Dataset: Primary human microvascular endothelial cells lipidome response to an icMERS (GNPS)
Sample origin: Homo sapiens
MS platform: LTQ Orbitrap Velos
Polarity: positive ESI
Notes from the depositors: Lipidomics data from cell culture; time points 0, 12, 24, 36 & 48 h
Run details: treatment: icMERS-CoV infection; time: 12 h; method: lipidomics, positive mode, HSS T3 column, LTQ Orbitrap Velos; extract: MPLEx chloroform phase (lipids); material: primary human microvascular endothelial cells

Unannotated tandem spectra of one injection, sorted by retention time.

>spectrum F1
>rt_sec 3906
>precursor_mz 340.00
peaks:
276.0451  100.0
104.0594  19.5
262.9538  19.2
218.9164  16.4
322.3322  10.0
131.0470  6.5

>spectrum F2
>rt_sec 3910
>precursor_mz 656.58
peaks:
439.3720  100.0
638.6475  27.9
467.4205  10.5
411.3685  10.2
262.2679  9.4

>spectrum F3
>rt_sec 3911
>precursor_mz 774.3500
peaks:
633.6901  100.0
184.0427  44.9
755.7819  22.8
756.7876  12.6
390.2884  6.6
632.7258  5.4
393.3911  4.7

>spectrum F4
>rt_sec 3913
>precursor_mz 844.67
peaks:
184.0709  100.0
659.6732  94.2
826.8986  7.9
785.7668  4.7

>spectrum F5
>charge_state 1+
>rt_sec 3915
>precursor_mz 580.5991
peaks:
545.5350  100.0
563.5643  33.4
562.6906  17.9
313.3123  15.1
527.5443  11.8
167.1210  5.7
314.3200  4.5
123.0897  4.3

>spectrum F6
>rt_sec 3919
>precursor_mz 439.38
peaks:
439.3811  100.0
183.1761  22.6
383.1080  12.7
109.0805  7.5
95.0942  4.1
421.3717  2.9
384.1554  2.1
211.1884  2.1
123.1501  2.1
155.1522  1.6
422.3716  1.5
239.2367  0.9

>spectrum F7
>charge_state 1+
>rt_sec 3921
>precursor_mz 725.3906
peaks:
669.5210  100.0
351.3213  64.2
707.7737  62.7
708.4858  26.9
706.8807  17.8
339.8828  17.2
364.2976  16.9
365.2870  10.7
459.2901  7.1
513.4409  6.6
515.3962  6.6
362.2354  5.9
539.3260  5.8
651.5756  5.2
613.5087  4.4
361.3243  4.1

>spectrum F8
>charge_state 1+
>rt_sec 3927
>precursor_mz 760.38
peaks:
392.3177  100.0
184.0563  95.0
448.4410  36.9
742.7888  34.8
369.3760  24.2
619.6571  21.9
741.8958  16.0
364.2880  13.5
420.3578  5.4
397.4412  4.9
743.7454  4.3

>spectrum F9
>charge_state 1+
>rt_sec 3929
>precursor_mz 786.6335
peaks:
313.2726  100.0
395.3503  81.9
184.0727  41.7
474.3689  18.3
423.3814  14.1
392.2910  12.6
376.3924  7.5
294.3143  6.0
95.0849  5.1
257.2466  4.7
109.1007  4.2

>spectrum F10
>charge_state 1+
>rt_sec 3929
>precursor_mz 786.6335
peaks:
474.3665  100.0
392.3109  64.6
768.7128  21.3
395.3356  20.2
313.2734  10.0
364.2754  8.4
645.6019  4.6

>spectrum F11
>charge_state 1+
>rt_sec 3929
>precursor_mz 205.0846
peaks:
205.0855  100.0
100.9153  58.2
172.8811  56.0
110.0095  50.4

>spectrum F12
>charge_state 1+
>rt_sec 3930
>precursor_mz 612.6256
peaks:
262.2747  100.0
594.6927  30.7
357.2167  16.6
547.7178  13.5
264.2860  12.8
595.6032  12.1
577.7344  11.0
356.1393  9.8
141.1757  9.6
151.1996  9.2
593.7249  9.1
559.6700  8.8
524.6926  8.6
155.1476  8.4
183.1529  7.3
193.1997  7.2
191.1716  7.1
355.1350  6.9
153.0764  6.3
507.6732  5.9
541.6979  4.9
197.1269  4.8
139.1492  4.7
529.6793  4.7
543.7200  4.5
137.1470  4.2

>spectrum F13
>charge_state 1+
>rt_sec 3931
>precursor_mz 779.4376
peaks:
762.3790  100.0
339.9732  17.8
744.7198  12.8
405.4177  11.9
594.2722  7.4
760.8529  7.0
650.2732  6.5
580.2532  6.5
655.7255  6.4
608.2213  5.9
636.3222  5.7
664.3202  5.4
678.2927  5.4
654.6601  5.3
184.0478  5.3
566.1646  5.3
552.1962  5.1
371.1395  4.9
622.1836  4.6
392.3425  4.4

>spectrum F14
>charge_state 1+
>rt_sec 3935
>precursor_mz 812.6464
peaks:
474.4210  100.0
794.7904  16.2
671.7372  13.0
339.3322  12.5
390.3380  10.3
446.3864  7.5
418.3464  7.3
392.3531  4.9
500.4492  4.6

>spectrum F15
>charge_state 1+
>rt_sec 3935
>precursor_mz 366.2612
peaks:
197.0580  100.0
321.2967  81.2
234.7421  49.8
253.2053  48.8
277.1509  42.4
328.6806  41.3

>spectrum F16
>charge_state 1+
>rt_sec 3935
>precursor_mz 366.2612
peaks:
348.4305  100.0
349.4267  78.3
322.2757  22.4
293.3346  19.7
331.2805  19.0
330.2999  18.6
311.2099  16.6
292.3607  15.9
268.3165  13.7
179.1355  12.3
339.2976  11.5
226.2195  11.2
198.1826  9.3
308.3106  9.3
323.3185  8.4
157.1155  8.4
131.0700  8.4
320.2173  7.9
83.0922  7.8
310.3120  7.7
236.2324  7.4
115.1240  7.2
106.1360  7.2
290.3406  7.2
283.2007  7.2
324.2336  6.9
309.2406  6.9
303.2260  6.6

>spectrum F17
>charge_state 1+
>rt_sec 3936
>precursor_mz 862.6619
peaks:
389.3030  100.0
311.2928  22.4
474.3683  20.9
376.3917  15.1
184.0724  8.8
121.1005  6.5
95.0847  5.4
93.0691  5.1
207.9966  4.5
119.0849  4.5

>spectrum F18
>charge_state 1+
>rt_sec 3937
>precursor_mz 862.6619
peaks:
474.3860  100.0
389.3268  20.1
844.7489  14.2
311.2939  5.2
721.7080  4.9
500.4226  4.6

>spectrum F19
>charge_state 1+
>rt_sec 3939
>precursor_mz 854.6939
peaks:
713.7454  100.0
184.0845  71.5
836.9156  5.7

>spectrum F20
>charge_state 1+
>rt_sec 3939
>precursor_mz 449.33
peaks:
290.2210  100.0
141.1232  93.6
431.3871  83.3
291.2269  66.3
142.1629  64.3
309.2262  56.0
99.0261  36.7
308.2916  31.4
289.0883  30.9
351.3862  18.4
86.1028  16.4
143.1686  15.4
365.4184  13.6
307.3433  11.0
109.1331  9.3
347.7098  8.6
413.2612  8.2
393.3315  6.9
391.4505  6.6
151.1453  6.4
407.8602  6.1
295.1784  5.8
413.8637  5.7
137.1051  5.6
263.2237  5.5
249.1830  4.8
390.2748  4.2
150.0161  4.2

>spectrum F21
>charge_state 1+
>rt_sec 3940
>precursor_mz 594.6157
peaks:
594.6135  100.0
576.6049  72.2
312.3246  18.8
298.3090  13.6
284.2935  11.1
340.3558  9.9
326.3403  8.5
280.2985  5.2
267.2673  4.4
294.3141  4.3
270.2778  4.3
295.2996  3.5
112.1114  3.4
98.0957  3.3
308.3300  3.1

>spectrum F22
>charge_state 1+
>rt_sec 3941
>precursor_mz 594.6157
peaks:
576.7166  100.0
577.6366  19.1
298.3306  16.7
326.3968  15.2
312.3595  13.3
340.4028  9.1
270.3236  4.8
559.6934  4.7

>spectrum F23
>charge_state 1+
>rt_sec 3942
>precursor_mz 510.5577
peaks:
296.3450  100.0
254.2922  92.0
314.3651  43.0
356.4079  39.1
300.3618  34.1

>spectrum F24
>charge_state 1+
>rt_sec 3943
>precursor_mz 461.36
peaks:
289.1013  100.0
141.1409  86.5
303.2195  78.0
155.1017  67.4
307.2149  46.4
321.2782  31.0
443.4318  20.6
149.0833  10.2
113.1259  7.2
444.2888  5.0

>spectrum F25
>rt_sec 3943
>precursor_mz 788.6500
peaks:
184.0726  100.0
647.6305  24.8
396.3539  13.6
314.2759  11.3
397.3571  9.4
313.2726  9.1
395.3502  7.0
648.6353  5.9
315.2788  5.5
185.0761  4.1

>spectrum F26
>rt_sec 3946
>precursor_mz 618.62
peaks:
264.2675  100.0
250.2522  25.6
282.2781  20.3
618.6165  11.5
252.2677  11.1
268.2623  4.5
600.6068  4.4

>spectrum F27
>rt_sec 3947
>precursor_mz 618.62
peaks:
600.7246  100.0
264.3127  57.7
588.7042  15.0
250.3063  14.8
599.9417  6.9
282.3253  5.4
354.3919  4.2

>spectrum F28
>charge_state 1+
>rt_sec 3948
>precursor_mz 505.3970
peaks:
487.5791  100.0
151.1359  15.7
137.1120  12.2
421.5018  9.7
486.5285  9.2
469.5281  8.3
379.4247  8.2
125.1208  7.4
351.4292  6.9
449.4282  5.8
323.3877  5.6
435.7399  5.5
109.1108  5.3
267.3319  4.9
207.2300  4.8
393.4104  4.7
153.0977  4.7
459.4237  4.4
127.0452  4.3
281.0723  4.0
350.7037  4.0

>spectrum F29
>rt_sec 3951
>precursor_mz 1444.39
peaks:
1408.5492  100.0
1409.4236  100.0
355.1382  50.5
429.1017  43.9
503.1642  27.5
1406.5662  26.8
431.1697  26.4
1427.1501  25.4
869.5046  23.4
357.1733  18.2
853.4531  17.6
1407.6281  16.6
430.1444  16.4
847.4973  16.0
1392.2786  13.0
504.1191  10.7
355.9514  10.2
1061.7094  9.7
1036.8373  9.2
872.9612  8.7
1426.2963  8.6
871.5659  8.5
624.6696  8.3
341.1406  8.2
897.6292  7.9
446.1255  7.7
1381.4866  7.5
371.0747  7.3

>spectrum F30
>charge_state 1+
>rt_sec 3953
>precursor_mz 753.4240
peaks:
379.3562  100.0
361.3647  36.9
736.4294  29.6
340.0638  22.4
735.7932  14.9

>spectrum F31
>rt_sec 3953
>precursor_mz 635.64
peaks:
123.1163  100.0
617.6437  97.6
111.1161  94.2
109.1008  72.8
97.1003  72.1
95.0848  64.0
137.1314  44.9
366.3370  41.5
465.4953  35.5
245.1189  34.9
336.7117  33.7
165.1622  30.4
188.8537  30.1
353.3196  29.4
378.7103  29.4
141.0379  28.7
432.3035  27.5
540.7902  27.4
350.9649  27.3

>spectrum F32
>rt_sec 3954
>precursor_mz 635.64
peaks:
617.6234  100.0
618.6939  57.7
579.6239  16.7
599.6760  15.4
352.4062  7.2
365.4057  6.2
366.3783  6.0
607.6943  5.2
589.7350  5.1
575.6395  5.0
337.3350  4.3
601.7062  4.0

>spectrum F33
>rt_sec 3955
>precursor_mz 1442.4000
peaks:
1407.2942  100.0
355.1540  40.0
1405.8981  39.9
503.2498  32.5
429.1083  30.2
341.0620  19.7
324.9384  13.0
1424.3547  12.9
577.2928  9.5
327.0073  7.3
445.2576  6.9
873.4651  6.4
871.2285  6.1
1170.3770  6.1
892.6307  5.9
871.9493  5.9
371.0970  5.4
1055.8472  5.3
1141.9230  5.2
650.8182  4.9
895.5311  4.9
1255.1217  4.9
847.6082  4.5
866.5361  4.5
1266.2872  4.4
985.8983  4.2
884.8314  4.1
1079.3533  4.0

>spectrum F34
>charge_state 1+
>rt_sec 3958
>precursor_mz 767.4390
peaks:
393.4031  100.0
375.3827  34.7
750.4221  27.0
339.9777  18.9
749.7633  16.9
711.6262  6.4

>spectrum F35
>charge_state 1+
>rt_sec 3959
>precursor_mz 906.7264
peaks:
184.0172  100.0
765.7728  46.4
871.9120  17.9
888.9242  15.6
847.7348  9.7
592.6610  9.0
723.7325  7.6
615.4798  7.5
889.9032  6.2
853.8339  5.6
887.9252  5.6
577.6165  5.5
897.6149  4.7
846.7016  4.3

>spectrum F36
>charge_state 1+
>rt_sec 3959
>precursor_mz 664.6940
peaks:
496.2672  100.0
309.2774  79.9
664.6917  75.7
337.3089  63.7
552.3299  63.0
495.2637  40.4
608.3925  21.6
551.3264  16.9
440.2050  14.1
352.3914  8.7
439.2014  8.3
646.6366  5.5

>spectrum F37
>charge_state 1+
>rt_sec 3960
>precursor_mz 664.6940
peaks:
608.4471  100.0
646.6783  31.6
607.6285  15.5
309.2873  14.9
647.6498  14.0
337.3831  13.3
552.3693  13.0
629.6345  7.1

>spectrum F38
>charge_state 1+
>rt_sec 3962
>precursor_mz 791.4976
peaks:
436.4677  100.0
418.4955  48.2
435.4536  40.8
322.0265  24.2
775.5848  24.0
607.6362  21.5
417.4867  21.1
774.8221  12.5
651.6584  7.0
323.0122  5.0
773.7191  4.7
606.7327  4.3

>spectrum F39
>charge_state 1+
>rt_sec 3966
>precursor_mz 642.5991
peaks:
341.3197  100.0
607.6740  88.7
511.6089  42.3
624.6646  41.2
625.5757  34.7
607.0225  11.3
586.5767  10.3
587.5679  7.4
370.4546  6.0
579.9061  4.4

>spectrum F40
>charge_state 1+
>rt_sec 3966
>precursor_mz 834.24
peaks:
184.0726  100.0
355.0685  98.3
221.0833  71.2
281.0499  68.7
357.0659  66.1
149.0442  54.8
356.0689  49.0
299.0605  39.2
341.0160  27.8
185.0761  26.6
285.0084  25.6
225.0418  24.6
283.0467  22.2
282.0505  20.3
417.0336  19.1
415.0349  18.9
359.0270  18.8
147.0649  18.0
301.0582  17.3
239.0940  17.3
343.0138  16.7
222.0840  16.1
186.0771  15.6
266.9973  14.9
223.0794  13.8
361.0249  13.2
300.0606  12.5
207.0312  10.8

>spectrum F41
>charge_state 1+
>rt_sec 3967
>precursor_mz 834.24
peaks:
355.0639  100.0
357.0535  68.2
356.0454  52.1
281.0204  24.0
505.1102  20.8
817.0925  13.4
503.0627  13.2
431.0683  11.6
266.9462  11.6
283.0781  10.6
282.0423  10.0
429.1213  9.0
430.1774  8.1
579.2166  6.8
184.1143  6.6
504.0883  6.3
298.9869  5.9
269.0665  5.8
791.6715  5.7
221.1422  5.3
341.0689  5.3

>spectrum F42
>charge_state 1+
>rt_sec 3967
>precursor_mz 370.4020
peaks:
370.3998  100.0
300.3248  80.2
272.2937  12.1
282.3143  6.1
352.3925  4.3

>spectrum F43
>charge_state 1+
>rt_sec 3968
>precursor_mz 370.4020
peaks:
300.3709  100.0
272.3307  16.6
352.4240  9.1

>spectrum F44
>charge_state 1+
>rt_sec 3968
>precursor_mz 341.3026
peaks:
341.3035  100.0
285.2776  9.5
95.0848  7.9
109.1005  5.5
97.1005  4.6
123.1163  3.0
267.2672  2.4
111.1162  2.3
137.1320  1.6
103.0747  1.0
249.2559  0.8
117.0903  0.5

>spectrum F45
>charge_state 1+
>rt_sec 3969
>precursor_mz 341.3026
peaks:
285.2842  100.0
267.2927  56.0
95.0951  42.7
97.0767  36.5
109.0830  31.2
81.0730  27.1
123.1117  25.0
111.1226  20.6
249.2013  18.2
137.1205  17.0
83.1178  14.9
125.1073  6.1

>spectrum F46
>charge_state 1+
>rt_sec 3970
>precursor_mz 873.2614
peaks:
688.8102  100.0
184.0480  69.1
854.9260  64.1
687.6749  52.1
855.8671  36.5
813.8204  24.9
812.7325  17.7
599.5060  14.6
590.6059  13.6
815.9443  11.4
836.8591  11.3
589.6761  11.0
814.8962  10.8
816.9654  9.7
817.8223  8.9
185.1470  8.3
828.0084  8.2
826.8712  8.1
837.8269  8.0
829.7538  6.9
309.3215  6.5
760.9260  6.0
799.9302  5.6
588.6490  5.3
863.9985  4.8
592.7680  4.7
491.3192  4.7
743.8898  4.6

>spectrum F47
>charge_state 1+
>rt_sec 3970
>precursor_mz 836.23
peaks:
184.0726  100.0
357.0661  97.9
221.0837  61.2
355.0686  61.2
356.0687  52.4
149.0442  51.0
283.0468  43.8
281.0501  41.1
358.0658  37.6
359.0624  33.3
223.0799  32.8
282.0506  29.7
301.0576  28.6
343.0139  28.4
417.0331  26.4
299.0612  25.9
225.0416  22.3
147.0656  19.8
222.0845  18.7
361.0256  18.4
287.0048  17.6
285.0088  17.2
151.0410  15.9
341.0137  15.9
342.0150  15.7
300.0620  15.6
239.0944  13.6
346.9727  12.0

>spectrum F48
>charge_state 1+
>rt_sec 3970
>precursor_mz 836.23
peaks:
476.4263  100.0
357.1429  42.2
355.0774  22.5
818.8909  21.2
356.1476  19.6
361.3064  16.1
358.1129  15.3
359.0954  11.0
651.7049  10.4
283.0963  8.7
474.4810  8.6
505.2157  7.8
281.0715  7.2
431.1306  6.4
793.7983  5.6
282.1142  5.1
507.1759  4.7
184.0701  4.6
506.2765  4.5
792.7958  4.1
776.8319  4.1
818.0251  4.0

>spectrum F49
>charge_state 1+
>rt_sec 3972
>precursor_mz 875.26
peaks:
856.8785  100.0
857.8878  97.7
690.7292  83.2
601.5532  66.5
184.0846  37.7
815.8025  32.6
689.6787  31.3
815.1060  26.7
839.3527  26.1
816.7993  25.4
829.8805  17.8
819.7711  17.4
488.5651  13.4
840.0861  12.3
593.6022  12.3
831.8044  11.7
450.0857  11.6
796.8240  10.7
733.7008  10.6
818.7899  10.5
608.5610  10.4
817.8361  10.4
812.9294  9.3
844.0013  9.3
866.6362  9.3
828.9205  9.3
727.1199  9.1
744.8329  8.9

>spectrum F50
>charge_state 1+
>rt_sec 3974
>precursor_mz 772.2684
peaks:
221.0835  100.0
225.0421  53.4
149.0442  41.1
281.0500  39.4
239.0940  29.2
299.0605  25.3
295.1018  21.8
207.0315  20.3
184.0726  19.6
147.0650  14.6
355.0685  10.8
369.1200  8.2
167.0547  5.1
209.0107  4.2

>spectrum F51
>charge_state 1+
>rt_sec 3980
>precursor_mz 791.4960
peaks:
606.6328  100.0
435.4361  37.3
417.4538  19.0
605.6853  9.4
774.0189  7.3
321.9427  7.1
774.7235  5.5
184.0964  4.4
772.9465  4.0
